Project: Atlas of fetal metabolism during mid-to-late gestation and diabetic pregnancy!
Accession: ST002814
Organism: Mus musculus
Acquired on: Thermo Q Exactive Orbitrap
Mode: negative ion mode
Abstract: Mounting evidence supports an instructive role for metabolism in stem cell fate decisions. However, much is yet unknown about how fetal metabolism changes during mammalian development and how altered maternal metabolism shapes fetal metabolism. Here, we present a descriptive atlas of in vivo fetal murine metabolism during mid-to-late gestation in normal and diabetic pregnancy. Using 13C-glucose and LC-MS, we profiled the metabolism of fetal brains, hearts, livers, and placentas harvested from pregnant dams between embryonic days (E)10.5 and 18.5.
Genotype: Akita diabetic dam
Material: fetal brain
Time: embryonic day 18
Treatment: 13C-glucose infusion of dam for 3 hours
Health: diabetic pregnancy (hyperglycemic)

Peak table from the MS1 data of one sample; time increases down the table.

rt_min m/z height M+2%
10.73 114.017 7.3e4 -
10.73 94.991 5.4e4 -
10.73 191.025 5.2e4 -
10.73 191.046 5.0e4 -
10.73 372.968 4.9e4 -
10.73 192.012 4.7e4 -
10.73 191.087 4.6e4 -
10.73 193.034 4.6e4 -
10.73 522.937 4.0e4 -
10.73 298.002 4.0e4 -
10.73 86.031 3.7e4 -
10.73 193.032 3.5e4 -
10.73 374.975 3.4e4 -
10.73 192.028 3.3e4 -
10.73 191.054 3.2e4 -
10.73 463.981 3.1e4 -
10.73 193.053 3.0e4 -
10.73 182.973 2.9e4 -
10.73 300.948 2.8e4 -
10.73 610.086 2.8e4 -
10.73 192.050 2.7e4 -
10.73 373.970 2.6e4 -
10.73 178.024 2.5e4 -
10.73 217.014 2.4e4 -
10.73 507.935 2.3e4 -
10.73 115.020 2.2e4 -
10.73 273.463 2.1e4 -
10.73 193.060 2.0e4 -
10.73 310.965 1.8e4 -
10.73 234.008 1.8e4 -
10.73 294.999 1.5e4 -
10.73 375.978 1.4e4 -
10.73 154.964 1.1e4 -
10.78 294.991 1.5e5 -
10.78 366.024 1.0e5 16
10.78 296.998 8.8e4 -
10.78 212.987 8.5e4 -
10.78 230.998 8.0e4 -
10.78 295.995 7.9e4 -
10.78 604.066 7.9e4 -
10.78 213.000 6.5e4 -
10.78 605.069 5.3e4 -
10.78 607.076 4.9e4 35
10.78 214.994 4.8e4 -
10.78 233.005 4.8e4 -
10.78 606.072 4.2e4 -
10.78 232.001 4.0e4 -
10.78 293.995 3.8e4 -
10.78 213.991 3.8e4 -
10.78 215.007 3.8e4 -
10.78 214.003 3.6e4 -
10.78 323.027 2.8e4 -
10.78 193.999 2.3e4 -
10.78 369.034 2.3e4 -
10.78 184.931 1.9e4 -
10.78 215.998 1.9e4 -
10.78 216.010 1.8e4 -
10.78 310.977 1.8e4 -
10.78 371.972 1.7e4 -
10.78 299.004 1.7e4 -
10.78 89.014 1.4e4 -
10.78 253.983 1.4e4 -
10.78 246.975 1.3e4 -
10.78 167.052 1.0e4 -
10.78 235.985 9.7e3 -
10.84 262.055 9.2e4 -
10.84 191.011 7.6e4 -
10.84 191.049 4.5e4 -
10.84 247.008 3.9e4 -
10.84 88.010 3.8e4 -
10.84 193.056 2.8e4 -
10.84 542.884 2.5e4 -
10.84 252.980 2.3e4 -
10.84 234.982 2.2e4 -
10.84 191.032 2.0e4 -
10.84 372.044 1.9e4 -
10.84 192.009 1.5e4 -
10.84 312.983 1.2e4 -
10.84 236.988 1.1e4 -
10.89 340.993 1.4e5 -
10.89 175.023 1.1e5 -
10.89 94.991 6.0e4 -
10.89 171.999 2.2e4 -
10.89 169.491 2.1e4 -
10.89 202.009 1.5e4 -
10.89 169.992 1.5e4 -
10.89 259.969 9.2e3 -
10.95 339.990 1.9e5 -
10.95 341.996 1.7e5 -
10.95 345.007 1.5e5 -
10.95 205.033 7.9e4 -
10.95 343.000 7.0e4 -
10.95 344.003 4.3e4 -
10.95 404.128 4.0e4 -
10.95 244.045 2.3e4 -
10.95 493.450 2.2e4 -
10.95 363.979 2.2e4 -
10.95 170.494 1.9e4 -
10.95 579.951 1.6e4 -
10.95 398.953 1.1e4 -
10.95 296.171 9.8e3 -
11.01 503.942 1.7e5 -
11.01 249.143 7.5e4 -
11.01 264.974 6.7e4 -
11.01 402.008 6.0e4 -
11.01 525.016 4.7e4 -
11.01 128.070 4.6e4 -
11.01 525.922 3.3e4 -
11.01 187.143 2.6e4 -
11.01 191.044 2.6e4 -
11.01 361.972 2.2e4 -
11.01 521.953 2.2e4 -
11.01 300.456 1.9e4 -
11.01 272.971 1.9e4 -
11.01 366.988 1.8e4 -
11.01 362.975 1.8e4 -
11.01 436.963 1.3e4 -
11.01 198.916 1.1e4 -
11.01 141.017 1.0e4 -
11.07 174.945 7.0e4 -
11.07 260.473 5.7e4 -
11.07 252.467 3.0e4 -
11.07 286.066 2.1e4 -
11.07 505.944 2.0e4 -
11.07 402.053 1.8e4 -
11.07 364.982 1.2e4 -
11.13 304.059 1.2e5 -
11.13 503.957 3.4e4 -
11.13 189.123 3.0e4 -
11.13 248.022 2.9e4 -
11.13 370.018 1.8e4 -
11.13 326.058 1.7e4 -
11.13 204.032 1.1e4 -
11.13 134.924 1.0e4 -
11.18 462.064 1.0e5 -
11.18 230.528 6.4e4 -
11.18 463.067 6.2e4 -
11.18 464.070 5.4e4 -
11.18 182.896 5.1e4 -
11.18 231.030 3.5e4 -
11.18 231.531 2.4e4 -
11.18 180.950 2.0e4 -
11.18 484.046 1.7e4 -
11.18 232.033 1.4e4 -
11.18 265.972 1.0e4 -
11.18 220.898 9.8e3 -
11.18 328.056 9.6e3 -
11.24 422.085 8.5e4 12
11.24 131.081 7.0e4 -
11.24 116.981 3.5e4 -
11.24 432.968 2.9e4 -
11.24 238.909 1.9e4 -
11.24 251.039 1.3e4 -
11.24 145.060 1.0e4 -
11.30 158.942 7.2e4 -
11.30 118.950 6.6e4 -
11.30 152.925 2.7e4 -
11.30 386.031 1.8e4 -
11.30 161.007 1.4e4 -
11.35 182.955 6.3e4 -
11.35 320.976 4.0e4 -
11.35 136.948 3.3e4 -
11.35 432.123 3.1e4 -
11.35 182.945 1.9e4 -
11.35 411.087 1.5e4 -
11.35 314.846 1.3e4 -
11.35 145.012 1.1e4 -
11.35 296.006 9.9e3 -
11.35 201.984 9.9e3 -
11.41 237.869 1.6e5 -
11.41 238.868 1.6e5 -
11.41 234.870 1.4e5 -
11.41 239.870 9.4e4 -
11.41 242.871 9.1e4 -
11.41 236.869 8.4e4 -
11.41 162.891 4.7e4 -
11.41 160.891 3.5e4 -
11.41 159.892 3.4e4 -
11.41 156.893 3.0e4 -
11.41 318.846 2.5e4 -
11.41 161.892 2.1e4 -
11.41 164.894 1.9e4 -
11.41 316.845 1.9e4 -
11.41 158.891 1.8e4 -
11.41 315.846 1.5e4 -
11.41 241.868 1.3e4 -
11.47 147.028 1.8e5 -
11.47 302.050 6.9e4 -
11.47 312.847 1.4e4 -
11.47 167.942 1.2e4 -
11.47 161.992 1.2e4 -
11.47 317.846 1.1e4 -
11.47 214.938 9.6e3 -
11.53 168.989 1.1e5 -
11.53 360.968 1.1e5 -
11.53 94.991 7.3e4 -
11.53 404.128 2.7e4 -
11.53 382.950 2.6e4 -
11.53 458.945 2.2e4 -
11.53 436.963 1.8e4 -
11.53 297.151 1.2e4 -
11.53 550.073 1.0e4 -
11.59 173.007 2.0e5 -
11.59 582.033 7.6e4 -
11.59 182.955 6.0e4 -
11.59 601.006 5.8e4 -
11.59 585.043 5.7e4 -
11.59 237.006 4.0e4 -
11.59 584.040 2.8e4 -
11.59 289.008 2.2e4 -
11.59 218.029 2.1e4 -
11.59 622.988 1.8e4 -
11.59 76.990 1.1e4 -
11.59 169.491 1.1e4 -
11.59 106.942 1.0e4 -
11.59 231.990 9.7e3 -
11.65 497.062 3.1e4 -
11.65 252.923 2.0e4 -
11.65 187.119 1.2e4 -
11.65 362.049 1.2e4 -
11.70 271.471 1.1e5 -
11.70 565.929 4.9e4 -
11.70 196.893 2.8e4 -
11.70 199.104 1.6e4 -
11.70 663.908 1.3e4 -
11.70 243.094 1.1e4 -
11.77 159.112 5.9e4 -
11.77 559.925 2.2e4 -
11.77 279.071 2.0e4 -
11.77 641.925 1.9e4 -
11.77 272.470 1.8e4 -
11.77 581.907 1.2e4 -
11.77 587.912 1.1e4 -
11.82 136.960 3.8e4 -
11.88 183.028 4.3e4 -
11.88 273.889 2.1e4 -
11.88 185.026 1.3e4 -
11.94 99.924 3.0e4 -
11.94 182.981 2.0e4 -
11.94 134.971 1.8e4 -
11.94 195.912 1.3e4 -
11.99 206.045 7.8e4 -
11.99 176.940 3.8e4 -
11.99 178.901 3.4e4 -
11.99 286.011 3.1e4 -
11.99 192.918 2.9e4 -
11.99 345.126 1.8e4 -
11.99 216.852 1.8e4 -
11.99 116.922 1.6e4 -
11.99 134.893 1.5e4 -
11.99 132.982 1.3e4 -
11.99 485.195 1.2e4 -
11.99 290.015 1.0e4 -
11.99 200.940 1.0e4 -
11.99 280.871 1.0e4 -
11.99 310.876 9.9e3 -
11.99 242.912 9.8e3 -
12.06 323.144 9.1e4 -
12.06 196.901 6.6e4 -
12.06 140.976 6.0e4 -
12.06 228.930 5.3e4 -
12.06 206.948 3.9e4 -
12.06 316.888 2.1e4 -
12.06 116.940 2.0e4 -
12.06 196.927 2.0e4 -
12.06 144.914 1.9e4 -
12.06 264.907 1.8e4 -
12.06 258.919 1.8e4 -
12.06 162.959 1.8e4 -
12.06 158.974 1.6e4 -
12.06 258.890 1.6e4 -
12.06 274.879 1.6e4 -
12.06 171.958 1.4e4 -
12.06 174.916 1.4e4 -
12.06 236.920 1.3e4 -
12.06 176.894 1.3e4 -
12.06 260.891 1.3e4 -
12.06 270.887 1.2e4 -
12.06 282.904 1.2e4 -
12.06 312.900 1.1e4 -
12.06 352.893 1.0e4 -
12.06 238.887 9.8e3 -
12.06 194.934 9.5e3 -
12.11 272.882 1.8e5 -
12.11 122.966 1.5e5 -
12.11 114.932 1.1e5 -
12.11 188.937 1.1e5 -
12.11 140.964 9.7e4 14
12.11 156.941 9.5e4 -
12.11 192.910 9.3e4 -
12.11 184.966 8.7e4 -
12.11 118.925 7.1e4 -
12.11 250.035 6.5e4 -
12.11 180.956 6.3e4 -
12.11 222.913 5.5e4 -
12.11 224.914 4.9e4 -
12.11 250.946 4.5e4 -
12.11 273.881 3.9e4 -
12.11 246.928 3.4e4 -
12.11 290.892 3.3e4 -
12.11 138.909 2.9e4 -
12.11 290.027 2.7e4 -
12.11 312.009 2.4e4 -
12.11 268.070 2.1e4 -
12.11 156.919 1.9e4 -
12.11 272.017 1.9e4 -
12.11 244.904 1.9e4 -
12.11 350.858 1.8e4 -
12.11 294.902 1.4e4 -
12.11 184.936 1.4e4 -
12.11 240.888 1.3e4 -
12.11 187.903 1.3e4 -
12.11 206.936 1.1e4 -
12.11 189.957 1.1e4 -
12.11 305.992 9.7e3 -
12.11 328.877 9.7e3 -
12.11 172.975 9.6e3 -
12.11 127.038 9.6e3 -
12.17 166.955 4.6e4 -
12.17 204.911 4.1e4 -
12.17 198.952 3.2e4 -
12.17 328.923 2.9e4 -
12.17 235.952 2.9e4 -
12.17 254.917 2.8e4 -
12.17 138.940 2.8e4 -
12.17 298.912 1.8e4 -
12.17 307.993 1.7e4 -
12.17 148.960 1.5e4 -
12.17 314.884 1.3e4 -
12.17 194.874 1.3e4 -
12.17 94.969 9.5e3 -
12.23 143.914 1.9e5 -
12.23 232.923 4.3e4 -
12.23 173.956 3.9e4 -
12.23 174.953 2.5e4 -
12.23 220.935 1.7e4 -
12.23 237.090 1.6e4 -
12.23 116.912 1.6e4 -
12.23 194.913 1.2e4 -
12.23 141.919 9.7e3 -
12.28 94.991 9.0e4 -
12.28 154.945 4.4e4 -
12.28 291.053 4.1e4 -
12.28 287.037 3.8e4 -
12.28 285.036 3.8e4 -
12.28 170.100 2.1e4 -
12.28 265.044 2.1e4 -
12.28 233.101 2.0e4 -
12.34 185.089 1.9e5 -
12.34 319.061 1.9e5 -
12.34 265.055 1.5e5 -
12.34 170.995 1.3e5 -
12.34 313.184 1.2e5 -
12.34 115.919 1.1e5 -
12.34 203.087 1.0e5 -
12.34 245.022 7.6e4 -
12.34 219.064 7.3e4 -
12.34 229.079 7.2e4 -
12.34 251.061 4.7e4 -
12.34 331.182 4.3e4 -
12.34 406.900 3.9e4 -
12.34 269.072 3.9e4 -
12.34 243.080 3.8e4 -
12.34 223.086 3.7e4 -
12.34 381.201 2.4e4 -
12.34 139.005 2.3e4 -
12.34 293.174 2.1e4 -
12.34 212.087 1.9e4 -
12.34 205.084 1.5e4 -
12.34 269.022 1.4e4 -
12.40 440.018 1.6e5 -
12.40 462.001 8.1e4 -
12.40 553.129 5.3e4 -
12.40 510.114 4.7e4 -
12.40 526.092 3.9e4 -
12.40 510.129 3.8e4 -
12.40 238.107 3.1e4 -
12.40 441.967 1.9e4 -
12.40 170.080 1.6e4 -
12.40 209.007 1.5e4 -
12.40 226.107 1.5e4 -
12.45 319.984 1.0e5 -
12.45 195.031 9.8e4 -
12.45 320.141 9.5e4 -
12.45 358.016 9.2e4 -
12.45 488.134 8.1e4 -
12.45 504.112 4.6e4 -
12.45 365.027 3.0e4 -
12.45 182.996 2.2e4 -
12.45 131.069 1.8e4 -
12.45 116.078 1.6e4 -
12.45 155.106 1.5e4 -
12.45 240.142 1.4e4 -
12.45 183.101 1.3e4 -
12.45 200.001 1.3e4 -
12.45 143.011 1.3e4 -
12.45 124.038 1.0e4 -
12.45 138.986 9.4e3 -
12.50 685.093 1.9e5 -
12.50 320.019 1.7e5 -
